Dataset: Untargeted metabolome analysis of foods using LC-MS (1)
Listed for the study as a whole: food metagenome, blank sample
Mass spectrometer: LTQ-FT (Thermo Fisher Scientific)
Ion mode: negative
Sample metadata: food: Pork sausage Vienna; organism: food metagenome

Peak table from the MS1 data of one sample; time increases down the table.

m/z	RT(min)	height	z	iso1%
839.158	11.92	8.0e4	-	-
1119.277	11.92	7.3e4	1	50
793.134	11.92	6.9e4	-	-
729.230	11.92	6.8e4	-	-
795.130	11.92	4.8e4	-	-
719.223	11.92	4.5e4	-	-
518.093	11.92	4.2e4	-	-
562.516	11.92	4.1e4	-	-
519.590	11.92	4.0e4	-	-
719.200	11.96	1.2e7	1	22
377.085	11.96	9.2e6	1	9
1061.320	11.96	3.8e5	1	46
341.109	11.96	3.3e5	1	14
537.167	11.96	1.7e5	1	21
1192.389	11.96	1.3e5	-	-
1254.390	11.96	8.1e4	-	-
1194.382	11.96	4.7e4	-	-
850.271	11.98	6.6e5	1	28
912.272	11.98	1.9e5	-	-
1043.342	11.98	1.8e5	-	-
1039.300	11.98	1.6e5	-	-
1012.325	11.98	1.2e5	-	-
1011.377	11.98	7.8e4	-	-
908.230	11.98	7.5e4	-	-
472.179	11.98	7.3e4	-	-
1324.463	11.98	5.5e4	-	-
793.238	11.98	4.7e4	-	-
853.272	11.98	4.7e4	-	-
451.122	11.98	3.9e4	-	-
934.253	11.98	3.9e4	-	-
195.051	11.98	3.4e4	-	-
981.341	12.01	7.4e5	1	37
1112.411	12.01	3.4e5	1	44
507.157	12.01	1.5e5	-	-
1174.412	12.01	1.2e5	-	-
1041.297	12.01	8.3e4	-	-
701.225	12.01	7.6e4	-	-
697.183	12.01	6.4e4	-	-
570.156	12.01	5.4e4	-	-
566.113	12.01	4.0e4	-	-
